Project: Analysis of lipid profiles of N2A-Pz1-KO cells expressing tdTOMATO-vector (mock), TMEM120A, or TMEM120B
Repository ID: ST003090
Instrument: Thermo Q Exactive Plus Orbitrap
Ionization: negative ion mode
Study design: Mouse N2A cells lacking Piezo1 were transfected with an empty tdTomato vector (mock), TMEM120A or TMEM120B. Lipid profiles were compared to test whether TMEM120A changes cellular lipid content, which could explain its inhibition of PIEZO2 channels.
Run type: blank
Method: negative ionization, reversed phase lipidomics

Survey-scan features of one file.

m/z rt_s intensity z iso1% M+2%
665.2482 752 2.5e4 - - -
358.9948 752 2.0e4 - - -
943.2085 753 2.2e4 - - -
532.0480 753 1.9e4 - - -
223.0283 753 7.2e4 - - -
235.0225 753 5.8e4 - - -
307.0414 753 3.3e4 - - -
297.0471 753 3.1e4 - - -
278.0332 753 2.3e4 - - -
501.2422 754 7.0e4 - - -
743.1400 754 2.3e4 - - -
537.0164 755 3.6e4 - - -
517.0292 755 3.4e4 - - -
941.2102 755 2.0e4 1 92 -
968.2290 755 3.3e4 1 83 85
459.0793 755 2.6e4 - - -
289.0341 755 2.3e4 - - -
498.1706 755 1.9e4 - - -
485.0031 756 2.7e4 - - -
237.0411 756 2.5e4 - - -
455.0136 756 7.1e4 - - -
320.9970 756 6.7e4 - - -
240.0594 756 5.0e4 - - -
281.0679 756 2.2e4 - - -
241.0566 757 3.2e4 - - -
375.9851 757 1.9e4 - - -
298.2833 757 5.3e4 - - -
398.3358 757 3.2e4 - - -
379.2830 757 2.7e4 - - -
319.2461 757 2.1e4 - - -
451.2994 758 2.5e4 - - -
257.1760 758 2.2e4 - - -
347.0112 758 2.3e4 - - -
507.4781 758 2.0e4 - - -
493.0401 760 2.5e4 - - -
296.0084 760 2.5e4 - - -
484.2702 760 2.9e4 2 68 -
289.0331 760 2.2e4 - - -
479.3356 761 2.0e4 - - -
305.0487 761 4.8e4 - - -
583.2454 761 4.5e4 - - -
645.4503 761 3.8e4 - - -
640.6252 761 3.5e4 - - -
466.3108 761 3.2e4 - - -
237.0411 761 2.2e4 - - -
266.9630 762 2.1e4 - - -
457.2467 762 2.1e4 - - -
306.0451 762 5.9e4 - - -
225.0245 762 2.2e4 - - -
283.1119 762 2.0e4 - - -
212.9701 763 1.9e4 - - -
291.9889 764 2.0e4 - - -
289.0340 764 2.8e4 - - -
429.1542 764 1.9e4 - - -
260.0454 765 5.0e4 - - -
594.1224 765 2.0e4 - - -
464.0152 766 2.3e4 - - -
403.0002 766 4.6e4 - - -
283.2282 766 1.9e4 - - -
348.9660 768 2.8e4 - - -
593.1223 768 5.5e4 - - -
472.0039 768 4.4e4 - - -
523.3257 768 2.7e4 - - -
483.7641 768 2.4e4 - - -
564.3446 769 8.4e4 - - -
782.4979 769 2.6e4 - - -
861.5536 769 4.5e4 - - -
433.3304 769 2.2e4 - - -
644.9600 770 1.9e4 - - -
307.0274 771 2.6e4 - - -
581.3639 771 2.2e4 - - -
522.3224 772 7.8e4 - - -
565.3480 772 3.0e4 - - -
346.1773 772 2.2e4 - - -
241.1084 772 1.9e4 - - -
885.5531 772 8.0e4 - - -
613.0485 772 4.3e4 - - -
633.0358 772 3.3e4 - - -
1044.2448 773 2.9e4 - - -
532.0481 773 2.7e4 - - -
862.5568 773 2.1e4 - - -
491.8693 773 2.0e4 - - -
314.0781 773 7.1e4 - - -
352.3302 773 4.7e4 - - -
314.0821 773 2.9e4 - - -
271.0200 774 4.4e4 - - -
886.5566 774 3.7e4 1 40 -
204.9425 774 2.2e4 - - -
1018.2255 774 2.1e4 - - -
666.5096 774 4.1e4 - - -
464.0154 774 1.9e4 - - -
1015.2281 775 2.7e4 - - -
835.5342 775 5.2e4 - - -
444.9848 775 5.1e4 - - -
282.9758 775 4.1e4 - - -
672.4669 775 2.6e4 - - -
418.3242 775 2.1e4 - - -
465.0163 775 2.0e4 - - -
223.0284 776 8.6e4 - - -
475.3017 776 7.6e4 1 34 -
648.4459 776 6.6e4 1 39 -
411.3481 776 5.2e4 - - -
435.0263 776 4.8e4 - - -
1042.2460 776 4.2e4 1 97 -
241.0566 776 4.1e4 - - -
557.3051 776 3.9e4 - - -
435.3457 776 3.4e4 - - -
297.0472 776 2.9e4 - - -
639.3081 776 2.1e4 - - -
1017.2262 776 2.0e4 - - -
315.0753 776 4.9e4 - - -
289.0339 776 2.3e4 - - -
407.2837 777 5.7e4 - - -
457.4263 777 2.8e4 - - -
240.0594 777 5.0e4 - - -
447.3456 777 4.3e4 - - -
372.3167 777 4.1e4 - - -
416.3239 777 4.0e4 - - -
1016.2285 777 2.1e4 - - -
421.2992 777 2.1e4 - - -
283.2281 777 2.1e4 - - -
427.3602 777 1.9e4 - - -
786.5317 778 6.1e4 - - -
628.4604 778 3.4e4 1 35 -
472.4453 778 2.8e4 - - -
415.3601 778 2.4e4 - - -
537.3172 778 2.2e4 - - -
222.0103 778 2.3e4 - - -
729.4699 778 2.2e4 - - -
455.3143 778 2.0e4 - - -
275.0402 778 2.0e4 - - -
471.3672 779 3.3e4 - - -
470.3704 779 2.3e4 - - -
526.9877 779 1.9e4 - - -
787.5350 780 4.0e4 - - -
369.3648 780 3.2e4 - - -
227.0926 780 2.5e4 - - -
459.3671 780 2.4e4 - - -
433.2550 780 2.0e4 - - -
409.3113 780 5.9e4 - - -
472.3864 780 3.3e4 - - -
474.3862 781 2.2e4 - - -
323.2204 781 2.1e4 - - -
257.2400 782 5.8e4 - - -
856.5147 782 2.9e4 - - -
531.3642 782 2.7e4 - - -
563.2582 782 2.1e4 - - -
644.9600 782 2.1e4 - - -
209.0044 782 5.6e4 - - -
648.4692 782 4.0e4 - - -
668.6562 782 3.7e4 - - -
410.3146 782 2.4e4 - - -
266.9630 782 1.9e4 - - -
218.0065 783 2.0e4 - - -
505.2290 783 2.0e4 - - -
429.3759 783 5.8e4 - - -
463.3462 783 3.2e4 - - -
240.9788 783 2.0e4 - - -
289.0332 783 1.9e4 - - -
707.5246 784 2.6e4 - - -
211.0589 784 2.4e4 - - -
669.6596 784 2.2e4 - - -
202.9399 784 1.9e4 - - -
257.2399 784 6.6e4 - - -
473.3827 784 5.9e4 - - -
450.3648 785 2.4e4 - - -
338.3147 785 2.5e4 - - -
278.0332 786 2.5e4 - - -
761.5843 786 3.3e4 1 48 -
864.5727 787 3.8e4 - - -
755.4874 787 2.6e4 - - -
234.9759 787 2.1e4 - - -
858.5305 787 2.1e4 - - -
353.0231 788 6.1e4 - - -
887.5691 788 4.4e4 - - -
844.6116 789 2.0e4 - - -
1091.2455 790 2.5e4 - - -
241.0566 791 6.8e4 - - -
314.0781 791 6.4e4 - - -
812.5478 791 4.4e4 - - -
384.3565 791 2.2e4 - - -
764.5474 791 5.0e4 1 55 -
1116.2659 791 4.4e4 - - -
240.0632 791 4.3e4 - - -
724.5017 791 3.5e4 - - -
818.5939 791 2.5e4 - - -
1090.2482 791 2.2e4 - - -
224.0280 791 2.0e4 - - -
699.4985 792 8.5e4 - - -
888.5723 792 2.3e4 - - -
781.5027 792 1.9e4 - - -
461.3336 792 2.1e4 - - -
790.5528 793 4.1e4 - - -
495.3036 793 4.0e4 - - -
1117.2667 793 4.0e4 1 92 51
1089.2477 793 2.7e4 - - -
863.5691 793 4.8e4 - - -
519.1492 793 2.8e4 - - -
813.5504 793 2.2e4 - - -
723.4983 794 7.4e4 - - -
